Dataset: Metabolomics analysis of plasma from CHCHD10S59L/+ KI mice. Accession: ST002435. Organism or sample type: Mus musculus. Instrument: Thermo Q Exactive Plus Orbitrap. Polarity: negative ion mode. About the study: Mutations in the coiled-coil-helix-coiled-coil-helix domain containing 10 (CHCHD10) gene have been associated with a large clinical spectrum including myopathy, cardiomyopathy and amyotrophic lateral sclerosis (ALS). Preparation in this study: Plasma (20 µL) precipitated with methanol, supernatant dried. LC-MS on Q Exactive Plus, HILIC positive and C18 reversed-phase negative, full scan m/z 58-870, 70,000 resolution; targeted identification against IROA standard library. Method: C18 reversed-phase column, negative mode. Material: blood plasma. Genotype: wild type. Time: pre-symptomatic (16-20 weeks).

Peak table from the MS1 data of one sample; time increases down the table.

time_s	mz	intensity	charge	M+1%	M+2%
636	257.103	1.1e5	-	-	-
636	134.894	4.3e5	-	-	-
636	100.932	3.9e5	-	-	-
636	403.198	2.0e5	1	23	-
636	345.229	1.2e5	-	-	-
636	331.177	1.2e5	-	-	-
636	159.102	4.7e5	1	12	-
636	125.023	1.4e5	-	-	-
636	257.176	1.4e5	-	-	-
637	259.119	1.8e5	-	-	-
637	215.051	1.2e5	-	-	-
637	185.081	1.8e5	-	-	-
637	131.943	7.8e5	-	-	-
637	117.918	7.7e5	-	-	-
637	143.070	3.9e5	-	-	-
637	313.166	1.7e5	-	-	-
637	225.113	1.3e5	-	-	-
637	131.034	3.5e5	-	-	-
637	326.234	2.1e5	1	34	-
637	407.218	2.0e5	1	25	-
637	308.224	1.5e5	-	-	-
637	317.161	1.2e5	-	-	-
638	208.061	1.9e5	-	-	-
638	114.989	1.5e5	-	-	-
638	199.134	1.4e5	-	-	-
638	115.932	1.2e5	-	-	-
638	258.171	1.4e5	-	-	-
639	146.960	5.7e5	-	-	-
639	299.150	3.0e5	1	22	-
640	200.129	3.9e5	1	12	-
641	309.133	6.6e5	-	-	-
641	259.155	2.1e5	-	-	-
641	196.134	1.2e5	-	-	-
641	346.235	1.2e5	-	-	-
641	342.229	1.1e5	-	-	-
641	377.120	2.1e5	1	17	-
642	310.136	1.3e5	-	-	-
642	211.058	2.7e5	-	-	-
642	305.062	1.6e5	-	-	-
642	359.172	1.2e5	-	-	-
642	316.213	1.1e5	-	-	-
642	235.074	1.5e5	-	-	-
643	372.240	5.2e5	1	21	-
643	225.074	3.2e5	1	13	-
643	141.091	1.1e5	-	-	-
643	348.955	1.5e5	-	-	-
644	241.106	2.7e5	1	13	-
644	276.092	1.2e5	-	-	-
644	117.918	6.9e5	-	-	-
644	241.145	6.4e5	-	-	-
644	280.967	1.5e5	-	-	-
645	285.171	3.9e5	-	-	-
645	253.145	1.7e5	-	-	-
645	272.187	1.2e5	-	-	-
645	209.118	2.3e5	-	-	-
645	367.213	1.8e5	-	-	-
645	503.045	1.8e5	-	-	-
645	374.090	1.3e5	-	-	-
645	253.085	1.4e5	-	-	-
646	337.037	3.4e5	1	15	-
646	305.138	3.3e5	-	-	-
646	310.203	3.0e5	1	24	-
646	441.074	3.0e5	1	20	-
646	435.057	2.7e5	-	-	-
646	475.230	2.5e5	-	-	-
646	453.248	2.3e5	1	27	-
646	295.070	2.3e5	-	-	-
646	153.128	1.6e5	-	-	-
646	315.054	1.5e5	-	-	-
646	360.052	1.4e5	-	-	-
646	115.932	1.2e5	-	-	-
646	377.029	1.2e5	-	-	-
646	197.118	7.6e5	1	14	-
646	117.918	6.6e5	-	-	-
646	367.069	5.5e5	1	17	-
646	509.061	1.3e5	-	-	-
646	292.087	1.1e5	-	-	-
646	271.156	3.5e5	1	22	-
646	497.212	1.2e5	-	-	-
647	326.234	2.3e5	-	-	-
647	317.055	1.5e5	-	-	-
647	145.050	7.0e5	-	-	-
647	146.960	4.7e5	-	-	-
647	333.136	3.0e5	-	-	-
647	207.066	1.1e5	-	-	-
648	117.918	7.2e5	-	-	-
648	221.082	2.2e5	-	-	-
648	259.192	1.1e5	-	-	-
648	225.056	1.1e5	-	-	-
649	266.152	4.3e5	-	-	-
649	245.140	2.7e5	-	-	-
649	309.133	2.1e5	-	-	-
649	211.134	1.1e5	-	-	-
649	258.936	1.5e5	-	-	-
650	145.050	6.9e5	-	-	-
650	313.166	5.0e5	1	18	-
650	188.951	3.6e5	-	-	-
650	256.939	2.2e5	-	-	-
650	214.087	1.5e5	-	-	-
650	256.192	5.7e5	1	15	-
